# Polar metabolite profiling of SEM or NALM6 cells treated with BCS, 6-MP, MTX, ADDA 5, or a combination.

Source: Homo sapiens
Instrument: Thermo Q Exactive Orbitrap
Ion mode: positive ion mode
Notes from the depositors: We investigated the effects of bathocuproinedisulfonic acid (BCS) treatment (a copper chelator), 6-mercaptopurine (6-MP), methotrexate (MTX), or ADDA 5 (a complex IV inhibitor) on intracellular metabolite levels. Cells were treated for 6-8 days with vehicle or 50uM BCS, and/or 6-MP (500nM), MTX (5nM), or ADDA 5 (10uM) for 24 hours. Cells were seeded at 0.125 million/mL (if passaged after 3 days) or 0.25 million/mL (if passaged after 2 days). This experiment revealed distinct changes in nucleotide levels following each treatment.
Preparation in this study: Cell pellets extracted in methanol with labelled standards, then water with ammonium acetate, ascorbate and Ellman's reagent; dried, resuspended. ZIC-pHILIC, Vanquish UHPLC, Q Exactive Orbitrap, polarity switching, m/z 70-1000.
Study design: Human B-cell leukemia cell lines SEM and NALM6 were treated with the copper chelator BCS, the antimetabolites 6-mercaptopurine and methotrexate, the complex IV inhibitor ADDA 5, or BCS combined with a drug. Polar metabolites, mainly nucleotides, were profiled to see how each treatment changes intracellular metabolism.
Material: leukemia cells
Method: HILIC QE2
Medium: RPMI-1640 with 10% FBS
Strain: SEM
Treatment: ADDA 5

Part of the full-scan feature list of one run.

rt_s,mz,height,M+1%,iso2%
338,285.107,1.6e5,-,-
338,156.011,1.6e5,-,-
338,103.500,1.5e5,-,-
338,417.996,1.4e5,-,-
339,76.039,1.3e6,-,-
339,243.043,1.8e5,-,-
339,86.073,1.3e5,-,-
341,101.035,1.6e6,-,-
341,86.079,9.6e5,-,-
341,85.079,1.4e5,-,-
342,124.082,1.3e6,-,-
344,362.973,2.4e5,-,-
345,239.066,1.5e6,-,-
345,353.116,8.9e5,-,-
345,398.976,2.3e5,-,-
345,286.055,1.3e5,-,-
347,124.098,2.0e5,-,-
348,158.045,1.2e6,-,-
348,431.092,1.0e6,16,-
348,285.072,9.6e5,-,-
348,245.076,4.8e5,-,-
348,286.065,4.2e5,-,-
348,332.097,2.5e5,-,-
348,126.087,1.5e5,-,-
349,124.083,1.2e6,-,-
349,99.068,5.5e5,-,-
349,271.038,4.9e5,-,-
349,179.027,1.4e5,-,-
352,146.980,2.9e5,-,-
355,561.073,3.2e5,-,-
355,537.092,2.2e5,-,-
357,245.065,1.4e6,-,-
357,192.124,1.1e6,-,-
357,364.989,1.1e6,18,-
357,138.116,1.1e6,-,-
357,87.100,9.8e5,-,-
357,351.010,8.1e5,-,-
357,144.982,6.1e5,-,-
357,208.119,5.6e5,-,-
357,162.076,5.0e5,-,-
357,173.056,3.7e5,-,-
357,244.190,3.4e5,-,-
357,194.104,3.3e5,-,-
357,180.124,3.3e5,-,-
357,91.107,3.3e5,-,-
357,233.151,3.1e5,-,-
357,269.076,3.0e5,-,-
357,217.119,2.9e5,-,-
357,215.103,2.9e5,-,-
357,207.076,2.7e5,-,-
357,210.135,2.6e5,-,-
357,222.135,2.6e5,-,-
357,335.015,2.4e5,-,-
357,233.114,2.2e5,-,-
357,123.092,2.0e5,-,-
357,180.088,2.0e5,-,-
357,249.145,1.9e5,-,-
357,247.130,1.9e5,-,-
357,286.092,1.9e5,-,-
357,224.114,1.9e5,-,-
357,338.034,1.8e5,-,-
357,296.097,1.7e5,-,-
357,149.064,1.6e5,-,-
357,352.017,1.6e5,-,-
357,169.145,1.6e5,-,-
357,197.092,1.5e5,-,-
357,399.249,1.5e5,-,-
357,207.124,1.4e5,-,-
357,236.114,1.4e5,-,-
357,181.072,1.4e5,-,-
357,350.002,1.3e5,-,-
357,209.103,1.3e5,-,-
357,153.042,1.3e5,-,-
358,87.092,1.6e6,-,-
358,128.118,1.2e6,-,-
358,101.035,9.5e5,-,-
358,119.081,8.4e5,-,-
358,76.039,8.4e5,-,-
358,107.060,5.2e5,-,-
358,100.112,5.1e5,-,-
358,73.076,4.6e5,-,-
358,99.068,4.4e5,-,-
358,99.092,4.2e5,-,-
358,86.060,4.0e5,-,-
358,158.092,3.6e5,-,-
358,116.082,3.4e5,-,-
358,199.119,1.9e5,-,-
358,166.071,1.3e5,-,-
360,99.055,1.5e6,-,-
360,97.076,1.3e6,6,-
360,103.087,1.2e6,-,-
360,111.066,1.2e6,-,-
360,115.050,9.0e5,-,-
360,87.055,8.3e5,-,-
360,100.087,5.7e5,-,-
360,115.087,5.6e5,-,-
361,99.079,1.6e6,-,-
361,336.023,1.7e5,-,-
361,346.978,1.6e5,-,-
363,337.030,1.1e6,-,-
363,253.081,8.4e5,14,-
363,225.087,6.0e5,-,-
363,277.102,2.7e5,-,-
363,304.065,2.3e5,-,-
363,132.096,1.9e5,-,-
363,246.069,1.8e5,-,-
363,209.092,1.8e5,-,-
363,150.128,1.4e5,-,-
363,382.999,1.3e5,-,-
366,299.123,2.6e5,-,-
366,420.955,2.1e5,-,-
366,789.618,2.1e5,-,-
367,814.932,1.6e6,-,-
367,283.038,5.9e5,-,-
367,319.020,5.1e5,-,-
367,760.583,4.4e5,48,-
367,816.930,4.0e5,-,-
367,419.964,3.9e5,-,-
367,786.598,1.8e5,-,-
369,98.074,2.3e5,-,-
370,98.068,2.3e5,-,-
371,111.066,1.4e6,-,-
371,97.076,1.3e6,-,-
371,115.087,6.3e5,-,-
371,100.087,6.1e5,-,-
371,72.068,5.1e5,-,-
371,84.056,4.5e5,-,-
371,99.068,4.2e5,-,-
371,194.140,3.9e5,-,-
371,89.071,3.8e5,-,-
371,114.102,3.0e5,-,-
371,86.084,2.8e5,-,-
371,113.107,2.5e5,-,-
371,144.113,2.4e5,-,-
371,170.092,2.4e5,-,-
371,195.135,2.3e5,-,-
371,179.112,1.9e5,-,-
371,185.103,1.7e5,-,-
371,82.048,1.6e5,-,-
371,157.108,1.4e5,-,-
371,113.090,1.4e5,-,-
371,141.113,1.4e5,-,-
373,275.123,5.0e5,-,-
373,245.113,1.7e5,-,-
373,203.055,1.4e5,-,-
374,119.081,1.4e6,-,-
374,160.060,1.1e6,-,-
374,131.081,1.0e6,-,-
374,100.112,9.8e5,-,-
374,101.035,8.6e5,-,-
374,138.076,8.6e5,-,-
374,72.044,8.5e5,-,-
374,86.079,8.4e5,-,-
374,88.076,7.8e5,-,-
374,117.066,7.3e5,-,-
374,130.097,7.2e5,-,-
374,74.060,6.9e5,-,-
374,104.071,6.1e5,-,-
374,158.092,5.8e5,-,-
374,75.055,5.1e5,-,-
374,99.092,5.0e5,-,-
374,144.077,4.2e5,-,-
374,86.060,3.9e5,-,-
374,114.055,2.0e5,-,-
374,145.097,1.5e5,-,-
374,172.072,1.4e5,-,-
374,103.051,1.3e5,-,-
374,98.060,1.3e5,-,-
376,107.065,3.7e5,-,-
376,134.118,2.5e5,-,-
376,157.072,2.5e5,-,-
376,195.123,2.3e5,-,-
376,210.061,2.3e5,-,-
376,155.075,2.2e5,-,-
376,198.104,2.1e5,-,-
376,102.058,2.1e5,-,-
376,272.087,1.9e5,-,-
376,202.082,1.8e5,-,-
376,102.051,1.6e5,-,-
376,272.124,1.6e5,-,-
376,206.066,1.4e5,-,-
377,216.086,1.2e6,-,-
377,217.082,1.0e6,-,-
377,213.087,7.3e5,-,-
377,183.076,4.3e5,-,-
377,98.068,2.6e5,-,-
377,124.096,1.6e5,-,-
377,144.081,1.3e5,-,-
379,158.068,1.2e6,-,-
379,155.069,1.2e6,-,-
379,113.023,9.2e5,-,-
379,152.054,6.7e5,-,-
379,140.044,4.3e5,-,-
380,103.058,1.2e6,-,-
380,137.045,3.7e5,-,-
380,283.092,2.5e5,-,-
382,516.037,2.7e5,-,-
382,146.060,2.0e5,-,-
382,118.065,1.6e5,-,-
383,97.076,1.3e6,-,-
